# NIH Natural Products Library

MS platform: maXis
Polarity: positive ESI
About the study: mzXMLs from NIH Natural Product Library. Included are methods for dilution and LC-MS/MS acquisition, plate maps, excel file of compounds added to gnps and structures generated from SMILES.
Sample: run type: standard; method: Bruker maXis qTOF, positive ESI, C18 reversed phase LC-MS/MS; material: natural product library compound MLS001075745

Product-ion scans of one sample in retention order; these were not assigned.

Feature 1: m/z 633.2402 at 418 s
Abundant, above 50% of base peak | 102.912,118.083,127.881,144.935,167.037,205.086,226.956,229.869,310.314,367.838,375.211,437.240,538.401,541.660,608.460,618.616,623.964,631.433

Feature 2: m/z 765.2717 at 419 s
Abundant, above 50% of base peak | 135.104,184.894,250.169,537.399
Less abundant, 10-50% | 158.964,190.860,249.155,371.170,385.204,407.044,435.218,508.136,537.338,538.386,539.409,540.424,694.851,712.394

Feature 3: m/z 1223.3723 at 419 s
Abundant, above 50% of base peak | 577.334
Less abundant, 10-50% | 240.959,242.959,404.987,409.140,410.143,411.143,470.501,577.231,578.335,579.333,580.337,588.098,678.703,709.377,710.391,711.379,782.764

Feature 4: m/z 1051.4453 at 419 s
Abundant, above 50% of base peak | 537.393
Less abundant, 10-50% | 538.395,539.391
Low abundance, below 10% | 540.396

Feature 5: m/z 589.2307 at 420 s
Abundant, above 50% of base peak | 179.972,195.028,261.118,282.280,309.326,337.085,356.155,371.131,386.184,404.790,411.351,424.825,451.489,506.870,521.052,524.341,547.544,586.991

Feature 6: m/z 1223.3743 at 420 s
Abundant, above 50% of base peak | 577.333,579.331,709.366
Less abundant, 10-50% | 175.949,240.959,242.963,372.159,409.147,410.151,411.119,411.147,525.938,537.386,539.395,578.334,710.368,711.374,712.376

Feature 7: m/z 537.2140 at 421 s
Abundant, above 50% of base peak | 120.090,120.966,153.018,161.193,162.977,184.888,200.089,207.172,209.856,224.869,235.907,254.024,263.132,353.157,369.208,409.795,433.194,513.245

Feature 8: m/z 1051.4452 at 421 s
Abundant, above 50% of base peak | 537.392
Less abundant, 10-50% | 538.396,539.397
Low abundance, below 10% | 540.394

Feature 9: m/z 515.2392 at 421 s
Abundant, above 50% of base peak | 115.019,143.015
Less abundant, 10-50% | 104.983,105.003,116.026,117.015,133.032,144.030,164.063,185.059,192.044,198.951,221.109,295.189,384.333,385.203,431.146,513.402

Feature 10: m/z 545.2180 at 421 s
Abundant, above 50% of base peak | 113.129,218.981,249.967,287.056,288.974,364.725,390.680,405.712,477.759,486.591,525.140,545.223
Less abundant, 10-50% | 119.076,247.895,349.185,415.787,485.082,501.259

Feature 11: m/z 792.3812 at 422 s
Abundant, above 50% of base peak | 243.950,406.927,537.398,538.393
Less abundant, 10-50% | 115.109,252.875,277.141,277.178,293.174,397.237,463.183,477.137,537.549,563.805,618.788,647.467,700.016,759.506

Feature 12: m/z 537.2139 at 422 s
Abundant, above 50% of base peak | 184.891,197.984,224.878,231.847,250.991,275.213,320.184,369.210,371.163,386.181,467.247,533.456
Less abundant, 10-50% | 150.931,230.766,251.843,371.190,469.112,531.417

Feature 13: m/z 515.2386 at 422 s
Abundant, above 50% of base peak | 143.015
Less abundant, 10-50% | 103.023,115.021,133.033,143.051,145.009,145.026,186.163,313.200,343.198
Low abundance, below 10% | 104.999,155.062,158.964,160.983,161.027,215.006,369.669,481.391

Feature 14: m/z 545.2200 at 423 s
Abundant, above 50% of base peak | 124.073,140.147,144.930,165.080,220.983,365.201,395.016,432.267,456.371,507.213,543.311
Less abundant, 10-50% | 201.830,217.969,330.657,522.412

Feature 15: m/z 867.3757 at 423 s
Abundant, above 50% of base peak | 537.392
Less abundant, 10-50% | 538.403,539.396
Low abundance, below 10% | 226.978,251.010,298.323,319.255,371.159,388.226,389.313,521.053,522.681,527.351,529.116,541.920,551.820,630.939,834.503

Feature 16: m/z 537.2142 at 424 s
Abundant, above 50% of base peak | 201.110,219.069,223.805,267.203,281.085,282.277,333.351,344.164,378.844,386.713,417.157,445.412,471.455,484.211,488.235,489.274,518.689,533.842

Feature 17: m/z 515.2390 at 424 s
Abundant, above 50% of base peak | 143.013
Less abundant, 10-50% | 105.000,115.024,144.015,145.013,158.964,161.024,172.119,185.108,207.135,261.144,281.239,371.193
Low abundance, below 10% | 133.032,162.028,184.889,273.186,474.303

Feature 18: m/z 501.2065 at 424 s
Abundant, above 50% of base peak | 133.085,141.084,155.064,158.967,178.985,209.885,283.845,398.334,481.351,498.394,499.265,499.349
Less abundant, 10-50% | 186.940,305.151,313.185,370.752

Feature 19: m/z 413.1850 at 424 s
Abundant, above 50% of base peak | 137.012,155.965,165.078,186.823,197.128,217.110,250.988,310.869,311.044,324.321,336.042,349.182,352.358,370.354
Less abundant, 10-50% | 410.098
Low abundance, below 10% | 198.833,365.068

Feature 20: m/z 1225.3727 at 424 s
Abundant, above 50% of base peak | 577.334,579.332
Less abundant, 10-50% | 240.961,409.144,411.143,578.329,580.335,709.378,710.378,711.387
Low abundance, below 10% | 294.939,410.159,453.272,554.380,577.183,581.347,710.551,712.393

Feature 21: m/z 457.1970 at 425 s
Abundant, above 50% of base peak | 121.067,122.973,253.241,261.127,309.095,371.155,393.186,406.418,414.215,442.196
Less abundant, 10-50% | 172.916,184.893,233.054

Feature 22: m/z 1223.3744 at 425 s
Abundant, above 50% of base peak | 577.332
Less abundant, 10-50% | 409.142,410.158,411.138,578.333,579.330,580.332,709.376,710.382
Low abundance, below 10% | 240.955,242.960,402.395,411.202,412.159,437.883,537.385,581.325,711.370

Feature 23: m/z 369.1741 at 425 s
Abundant, above 50% of base peak | 137.089,217.940,257.270,270.280,282.813,291.232,324.321
Less abundant, 10-50% | 209.828,281.990,282.846,324.386,327.076

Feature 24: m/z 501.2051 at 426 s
Abundant, above 50% of base peak | 121.067,171.159,227.236,234.192,332.214,333.104,435.214,437.238,446.358,463.173,467.320
Less abundant, 10-50% | 158.964,441.280,494.588

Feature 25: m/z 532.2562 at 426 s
Abundant, above 50% of base peak | 121.063,143.017
Less abundant, 10-50% | 103.019,110.972,125.094,148.071,149.059,213.162,226.939,232.848,239.186,306.173,320.330,336.144,386.169,436.281,445.883,530.270

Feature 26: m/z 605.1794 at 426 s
Abundant, above 50% of base peak | 537.390,538.405
Less abundant, 10-50% | 155.074,248.927,304.018,357.284,533.331,534.601,539.421,540.405,547.224,549.783,566.332,591.573,602.466,603.384,603.392,603.414

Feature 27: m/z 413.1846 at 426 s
Abundant, above 50% of base peak | 129.983,156.104,167.023,245.213,252.146,255.772,270.086,272.933,276.013,321.189,335.294,336.173,366.404,371.162
Less abundant, 10-50% | 244.301,258.100

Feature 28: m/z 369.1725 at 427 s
Abundant, above 50% of base peak | 133.098,203.862,213.014,221.121,272.020,283.251,283.278,357.220,366.308
Less abundant, 10-50% | 358.673,366.926

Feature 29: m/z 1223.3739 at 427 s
Abundant, above 50% of base peak | 577.332,579.330
Less abundant, 10-50% | 240.962,242.958,409.138,411.145,578.336,580.333,709.374,710.386,711.373
Low abundance, below 10% | 274.988,511.263,537.392,576.068,581.338,712.369,713.363

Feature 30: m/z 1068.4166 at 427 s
Abundant, above 50% of base peak | 553.253
Less abundant, 10-50% | 553.369,554.256
Low abundance, below 10% | 385.176,401.170,418.845,419.182,437.034,464.180,487.483,530.755,537.387,541.585,552.415,554.380,555.254,555.361,556.377

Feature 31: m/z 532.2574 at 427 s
Abundant, above 50% of base peak | 119.085,143.016,184.895
Less abundant, 10-50% | 107.086,115.020,133.062,156.091,216.983,226.947,248.876,260.157,263.119,271.167,423.219,463.185,471.360,492.342,529.390

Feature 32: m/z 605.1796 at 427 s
Abundant, above 50% of base peak | 537.390
Less abundant, 10-50% | 128.950,129.994,174.942,212.195,249.970,251.995,304.087,326.286,326.878,342.353,371.212,378.321,497.505,537.905,538.390,603.120,603.393

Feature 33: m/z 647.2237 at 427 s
Abundant, above 50% of base peak | 147.114,184.886,226.948,228.059,235.052,286.132,291.105,315.914,347.180,441.305,481.237,517.745,537.416,565.134,592.395,610.336
Less abundant, 10-50% | 280.028,457.314

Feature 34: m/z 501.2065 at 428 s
Abundant, above 50% of base peak | 171.011,173.799,180.146,240.959,257.740,286.358,293.874,328.951,369.129,372.160,381.335,394.260,431.894,439.330,472.809,484.483,493.682,501.210

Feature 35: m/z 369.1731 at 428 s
Abundant, above 50% of base peak | 225.189,283.258,325.322,329.243,353.319
Less abundant, 10-50% | 349.747

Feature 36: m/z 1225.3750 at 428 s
Abundant, above 50% of base peak | 577.330,579.335
Less abundant, 10-50% | 226.944,240.958,242.954,409.147,411.140,578.334,580.329,581.322,709.372,710.365,711.376,712.386,713.378
Low abundance, below 10% | 241.971,410.146,710.395

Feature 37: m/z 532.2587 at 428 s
Abundant, above 50% of base peak | 119.086,143.014
Less abundant, 10-50% | 104.998,107.080,115.028,126.953,133.062,144.017,182.077,235.168,263.116,263.139,270.273,271.892,283.265,358.150,451.731,493.350

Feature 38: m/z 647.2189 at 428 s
Abundant, above 50% of base peak | 121.010,132.938,133.977,147.116,153.004,154.995,161.122,252.871,291.108,645.440
Less abundant, 10-50% | 155.019,190.107,235.055,291.132,349.174,358.689,535.342,539.393

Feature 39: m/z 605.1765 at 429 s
Abundant, above 50% of base peak | 537.395,603.432
Less abundant, 10-50% | 149.049,171.125,260.913,282.281,312.925,319.241,454.765,535.992,537.841,538.279,538.394,539.401,540.401,548.332,557.383,603.398

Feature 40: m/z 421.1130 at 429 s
Abundant, above 50% of base peak | 140.982,152.836,153.053,170.995,179.116,191.121,193.041,210.122,214.918,286.032,309.120,359.205,361.245,419.245
Less abundant, 10-50% | 316.055,419.281

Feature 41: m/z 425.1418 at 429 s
Abundant, above 50% of base peak | 128.844,136.986,149.022,163.951,174.953,189.017,236.142,342.678,357.107,376.307,423.170
Less abundant, 10-50% | 278.259

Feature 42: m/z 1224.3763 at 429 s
Abundant, above 50% of base peak | 577.332
Less abundant, 10-50% | 409.145,578.338,579.330,580.332,709.372,710.374,711.379
Low abundance, below 10% | 240.960,242.962,311.328,410.146,411.149,538.422,577.409,581.337,582.328,712.384

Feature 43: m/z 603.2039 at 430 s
Abundant, above 50% of base peak | 537.395,538.401
Less abundant, 10-50% | 139.864,201.955,226.906,279.216,311.290,314.267,317.235,464.193,469.142,511.542,519.042,545.391,557.406,598.632,601.265,601.377

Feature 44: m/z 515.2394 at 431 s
Abundant, above 50% of base peak | 143.017
Less abundant, 10-50% | 105.000,115.019,161.026
Low abundance, below 10% | 105.932,106.005,106.997,109.974,110.031,116.022,119.016,135.032,144.018,163.027,192.897,215.192,301.216,377.009

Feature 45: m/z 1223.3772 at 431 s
Abundant, above 50% of base peak | 577.331
Less abundant, 10-50% | 409.145,411.144,578.336,579.330,580.326,709.373,710.378,711.384,712.375
Low abundance, below 10% | 183.155,240.957,241.962,242.952,410.153,413.133,711.632,1169.944

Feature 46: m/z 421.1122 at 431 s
Abundant, above 50% of base peak | 153.053
Less abundant, 10-50% | 125.056,171.055,264.939,302.299,309.133,310.261,311.148,325.267,361.236,362.243,404.261
Low abundance, below 10% | 97.912

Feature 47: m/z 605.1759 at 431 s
Abundant, above 50% of base peak | 537.395,603.408
Less abundant, 10-50% | 122.039,199.164,247.312,252.143,295.178,353.127,361.865,369.186,369.216,432.936,437.175,520.357,538.396,543.379,545.273,588.390

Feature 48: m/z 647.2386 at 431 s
Abundant, above 50% of base peak | 147.113,235.047,291.115,347.175,441.290,538.382
Less abundant, 10-50% | 119.004,145.097,153.016,154.005,182.896,286.135,293.120,341.919,409.138,442.312,506.776,557.659

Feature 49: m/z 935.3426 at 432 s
Abundant, above 50% of base peak | 421.252
Less abundant, 10-50% | 153.056,422.257,537.387
Low abundance, below 10% | 115.025,247.068,259.910,270.092,309.120,312.276,322.877,361.233,370.805,371.139,372.747,421.325,538.384,868.656

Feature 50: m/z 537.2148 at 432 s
Abundant, above 50% of base peak | 369.200,370.205
Less abundant, 10-50% | 163.030,218.981,226.942,286.230,304.011,316.752,328.048,343.215,346.790,371.204,460.273,462.526,465.716,468.055,470.858,500.189

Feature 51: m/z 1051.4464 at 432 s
Abundant, above 50% of base peak | 537.393
Less abundant, 10-50% | 538.396,539.394
Low abundance, below 10% | 540.394

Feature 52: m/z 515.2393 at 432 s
Abundant, above 50% of base peak | 143.017
Less abundant, 10-50% | 105.002,115.024,133.028,144.018,145.014,161.021
Low abundance, below 10% | 104.932,107.000,113.852,144.059,144.990,191.104,193.044,235.058,273.186,317.209,494.539

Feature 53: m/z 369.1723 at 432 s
Abundant, above 50% of base peak | 123.112,140.958,159.117,172.992,179.030,217.155,303.806,315.174
Less abundant, 10-50% | 184.885

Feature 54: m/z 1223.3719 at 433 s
Abundant, above 50% of base peak | 577.331
Less abundant, 10-50% | 240.958,409.145,411.145,578.333,579.329,580.331,709.378,710.385,711.385
Low abundance, below 10% | 226.954,242.955,287.778,410.144,560.878,578.006,581.341,712.379

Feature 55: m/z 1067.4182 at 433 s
Abundant, above 50% of base peak | 553.366
Less abundant, 10-50% | 313.192,344.877,537.409,550.295,551.409,553.244,554.027,554.254,554.371,555.364,595.796
Low abundance, below 10% | 285.981,320.875,380.903,463.742,474.757,1004.662

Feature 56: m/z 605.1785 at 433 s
Abundant, above 50% of base peak | 537.383,538.397,603.402
Less abundant, 10-50% | 207.009,232.128,233.979,262.138,387.190,400.795,426.973,463.181,527.464,539.383,539.517,557.401,565.129,602.895,603.445

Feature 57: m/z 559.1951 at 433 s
Abundant, above 50% of base peak | 121.133,151.971,262.171,359.812,369.266,388.166,418.368,426.028,431.265,471.217,471.338,520.334,530.489,531.131,547.553,557.448
Less abundant, 10-50% | 336.059,528.241

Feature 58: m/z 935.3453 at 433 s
Abundant, above 50% of base peak | 421.251,422.259,537.394
Less abundant, 10-50% | 153.053,171.063,216.927,224.875,275.035,318.156,331.913,361.235,410.355,418.283,425.159,538.297,539.364,556.372,932.665

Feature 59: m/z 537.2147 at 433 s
Abundant, above 50% of base peak | 369.201,370.202
Less abundant, 10-50% | 145.009,146.015,183.061,320.088,354.397,371.211,376.906,406.792,471.241,481.138,493.514,498.456,507.656,512.975,535.011,535.383

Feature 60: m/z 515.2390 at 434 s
Abundant, above 50% of base peak | 143.016
Less abundant, 10-50% | 105.001,115.023,116.023,144.023,161.024
Low abundance, below 10% | 98.070,119.019,123.044,124.013,133.031,133.065,134.035,143.043,145.015,152.006,156.943,252.169
